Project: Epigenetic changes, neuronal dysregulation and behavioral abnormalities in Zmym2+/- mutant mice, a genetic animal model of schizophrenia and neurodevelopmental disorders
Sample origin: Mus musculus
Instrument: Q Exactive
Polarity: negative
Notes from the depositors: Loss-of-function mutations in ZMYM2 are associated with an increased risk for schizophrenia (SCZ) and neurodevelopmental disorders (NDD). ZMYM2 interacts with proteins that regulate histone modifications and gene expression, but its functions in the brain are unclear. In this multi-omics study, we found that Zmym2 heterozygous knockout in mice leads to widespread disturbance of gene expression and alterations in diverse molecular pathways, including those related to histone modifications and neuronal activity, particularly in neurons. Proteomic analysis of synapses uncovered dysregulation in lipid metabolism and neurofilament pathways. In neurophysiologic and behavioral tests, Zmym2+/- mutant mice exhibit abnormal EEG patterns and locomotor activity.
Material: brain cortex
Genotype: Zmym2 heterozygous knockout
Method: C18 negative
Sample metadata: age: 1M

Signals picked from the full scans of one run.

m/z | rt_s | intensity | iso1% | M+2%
302.073 | 42 | 6.1e5 | - | -
261.131 | 42 | 6.1e5 | - | -
174.088 | 42 | 5.8e5 | - | -
161.045 | 42 | 5.4e5 | - | -
649.100 | 42 | 3.7e5 | - | -
330.071 | 42 | 2.4e6 | - | -
309.046 | 42 | 2.1e6 | - | -
330.998 | 42 | 1.6e6 | - | -
331.054 | 42 | 1.5e6 | - | -
328.127 | 42 | 1.3e6 | - | -
173.093 | 42 | 1.0e6 | - | -
325.021 | 42 | 1.0e6 | - | -
239.077 | 42 | 1.0e6 | - | -
315.024 | 42 | 9.1e5 | - | -
181.071 | 42 | 9.0e5 | - | -
154.062 | 42 | 8.2e5 | - | -
286.081 | 42 | 6.3e5 | - | -
334.125 | 42 | 5.8e5 | - | -
303.012 | 42 | 5.8e5 | - | -
231.022 | 42 | 5.7e5 | - | -
189.088 | 42 | 5.3e5 | - | -
402.150 | 42 | 5.0e5 | - | -
487.177 | 42 | 4.8e5 | - | -
101.072 | 42 | 4.7e5 | - | -
300.082 | 42 | 4.2e5 | - | -
383.114 | 42 | 3.9e5 | - | -
289.115 | 42 | 3.8e5 | - | -
590.266 | 42 | 3.7e5 | - | -
266.088 | 42 | 3.6e5 | - | -
315.081 | 42 | 2.2e6 | 31 | -
305.068 | 42 | 2.1e6 | 25 | -
352.121 | 42 | 1.9e6 | - | -
323.077 | 42 | 1.3e6 | - | -
279.026 | 42 | 1.2e6 | - | -
281.030 | 42 | 1.1e6 | - | -
270.076 | 42 | 9.6e5 | - | -
301.065 | 42 | 8.0e5 | - | -
304.070 | 42 | 7.7e5 | - | -
449.978 | 42 | 6.7e5 | - | -
208.985 | 42 | 6.6e5 | - | -
241.059 | 42 | 6.3e5 | - | -
113.035 | 42 | 5.2e5 | - | -
243.956 | 42 | 4.3e5 | - | -
664.210 | 42 | 4.1e5 | - | -
321.130 | 42 | 3.4e5 | - | -
591.249 | 42 | 3.1e5 | - | -
327.140 | 42 | 3.1e5 | - | -
326.109 | 42 | 2.8e5 | - | -
122.985 | 42 | 2.6e5 | - | -
147.043 | 42 | 1.5e6 | - | -
537.006 | 42 | 1.4e6 | - | -
569.211 | 42 | 1.3e6 | - | -
255.077 | 42 | 1.1e6 | - | -
386.146 | 42 | 1.1e6 | - | -
527.164 | 42 | 1.0e6 | - | -
189.051 | 42 | 9.4e5 | - | -
411.993 | 42 | 8.4e5 | - | -
694.226 | 42 | 8.1e5 | - | -
275.125 | 42 | 8.0e5 | - | -
543.061 | 42 | 7.7e5 | - | -
117.019 | 42 | 7.3e5 | - | -
438.142 | 42 | 6.9e5 | - | -
160.061 | 42 | 6.5e5 | - | -
203.067 | 42 | 5.8e5 | - | -
527.087 | 42 | 5.7e5 | - | -
539.002 | 42 | 5.5e5 | - | -
488.161 | 42 | 4.9e5 | - | -
773.299 | 42 | 4.9e5 | - | -
155.046 | 42 | 4.9e5 | - | -
658.156 | 42 | 4.8e5 | - | -
668.075 | 42 | 4.5e5 | - | -
320.075 | 42 | 4.5e5 | - | -
574.961 | 42 | 3.6e5 | - | -
145.810 | 42 | 3.2e5 | - | -
146.283 | 42 | 3.2e5 | - | -
125.004 | 43 | 1.9e6 | - | -
563.156 | 43 | 1.3e6 | 20 | -
329.112 | 43 | 1.1e6 | - | -
448.092 | 43 | 1.1e6 | - | -
652.178 | 43 | 9.7e5 | - | -
507.149 | 43 | 7.9e5 | - | -
777.194 | 43 | 7.6e5 | - | -
521.109 | 43 | 7.5e5 | - | -
181.028 | 43 | 7.4e5 | - | -
767.244 | 43 | 7.0e5 | - | -
231.098 | 43 | 6.1e5 | - | -
459.140 | 43 | 6.0e5 | - | -
652.102 | 43 | 5.8e5 | - | -
381.110 | 43 | 5.7e5 | - | -
396.018 | 43 | 5.4e5 | - | -
704.176 | 43 | 5.0e5 | - | -
394.102 | 43 | 4.9e5 | - | -
612.114 | 43 | 4.8e5 | - | -
615.152 | 43 | 4.6e5 | - | -
252.065 | 43 | 4.1e5 | - | -
662.129 | 43 | 4.0e5 | - | -
746.222 | 43 | 3.4e5 | - | -
215.033 | 43 | 3.1e5 | - | -
219.062 | 43 | 3.1e5 | - | -
380.091 | 43 | 2.0e6 | - | -
346.986 | 43 | 9.0e5 | - | -
233.077 | 43 | 7.0e5 | - | -
335.994 | 43 | 4.9e5 | - | -
570.066 | 43 | 4.5e5 | - | -
557.101 | 43 | 2.0e6 | - | -
261.072 | 43 | 1.9e6 | - | -
646.123 | 43 | 1.9e6 | 22 | -
274.104 | 43 | 1.5e6 | - | -
106.981 | 43 | 1.4e6 | - | -
186.970 | 43 | 8.3e5 | - | -
358.032 | 43 | 4.2e5 | - | -
823.136 | 43 | 3.6e5 | - | -
533.104 | 43 | 3.6e5 | - | -
132.234 | 43 | 3.3e5 | - | -
181.984 | 43 | 2.9e5 | - | -
70.015 | 43 | 2.7e5 | - | -
771.139 | 43 | 1.7e6 | - | -
761.189 | 43 | 1.6e6 | 24 | 25
133.027 | 43 | 1.0e6 | - | -
116.072 | 43 | 8.6e5 | - | -
603.071 | 43 | 7.2e5 | - | -
386.130 | 43 | 6.7e5 | - | -
376.032 | 43 | 5.1e5 | - | -
829.190 | 43 | 4.6e5 | - | -
242.051 | 43 | 4.0e5 | - | -
400.138 | 43 | 2.9e5 | - | -
399.118 | 44 | 1.9e6 | - | -
515.054 | 44 | 1.9e6 | 21 | -
813.186 | 44 | 1.5e6 | 22 | 25
640.069 | 44 | 1.4e6 | 19 | 28
257.044 | 44 | 1.3e6 | - | -
434.082 | 44 | 1.1e6 | - | -
260.088 | 44 | 5.9e5 | - | -
819.241 | 44 | 5.9e5 | - | -
773.136 | 44 | 4.7e5 | - | -
656.073 | 44 | 3.6e5 | - | -
259.954 | 44 | 3.2e5 | - | -
433.090 | 44 | 1.8e6 | - | -
807.131 | 44 | 1.6e6 | 25 | 24
550.094 | 44 | 1.3e6 | - | -
390.040 | 44 | 8.1e5 | - | -
345.097 | 44 | 7.3e5 | - | -
114.056 | 44 | 7.2e5 | - | -
372.114 | 44 | 7.0e5 | - | -
81.953 | 44 | 6.2e5 | - | -
80.965 | 44 | 5.7e5 | - | -
728.087 | 44 | 5.5e5 | - | -
441.945 | 44 | 5.3e5 | - | -
250.020 | 44 | 5.2e5 | - | -
740.167 | 44 | 4.9e5 | - | -
146.034 | 44 | 4.7e5 | - | -
461.008 | 44 | 4.5e5 | - | -
655.067 | 44 | 3.2e5 | - | -
559.097 | 44 | 3.2e5 | - | -
446.958 | 44 | 3.1e5 | - | -
555.968 | 44 | 2.9e5 | - | -
121.029 | 44 | 2.8e5 | - | -
765.084 | 44 | 1.5e6 | 24 | 23
322.044 | 44 | 7.3e5 | - | -
279.083 | 44 | 6.6e5 | - | -
288.083 | 44 | 6.5e5 | - | -
401.106 | 44 | 6.4e5 | - | -
358.092 | 44 | 5.3e5 | - | -
698.121 | 44 | 4.9e5 | - | -
265.067 | 44 | 4.0e5 | - | -
283.078 | 45 | 5.0e5 | - | -
286.060 | 45 | 4.9e5 | - | -
245.114 | 45 | 2.9e5 | - | -
116.694 | 45 | 2.6e5 | - | -
626.061 | 45 | 1.5e6 | - | -
773.186 | 45 | 7.9e5 | 36 | -
502.049 | 45 | 4.3e5 | - | -
247.057 | 45 | 4.1e5 | - | -
296.037 | 45 | 3.4e5 | - | -
414.126 | 45 | 1.2e6 | - | -
123.999 | 45 | 1.1e6 | - | -
330.069 | 45 | 9.3e5 | - | -
124.018 | 45 | 9.0e5 | - | -
257.078 | 45 | 7.1e5 | - | -
700.168 | 45 | 6.5e5 | - | -
308.072 | 45 | 5.9e5 | - | -
783.137 | 45 | 5.9e5 | - | -
769.129 | 45 | 4.8e5 | - | -
782.142 | 45 | 4.1e5 | - | -
771.062 | 45 | 4.1e5 | - | -
385.103 | 45 | 3.9e5 | - | -
413.142 | 45 | 3.4e5 | - | -
131.828 | 45 | 2.6e5 | - | -
124.013 | 45 | 2.2e6 | - | -
430.953 | 45 | 1.8e6 | - | -
613.138 | 45 | 1.7e6 | 25 | -
472.001 | 45 | 1.7e6 | - | -
124.014 | 45 | 1.6e6 | - | -
408.092 | 45 | 1.3e6 | - | -
648.171 | 45 | 1.2e6 | - | -
523.157 | 45 | 9.2e5 | - | -
304.078 | 45 | 8.7e5 | - | -
657.127 | 45 | 8.3e5 | - | -
167.997 | 45 | 7.5e5 | - | -
450.139 | 45 | 7.0e5 | - | -
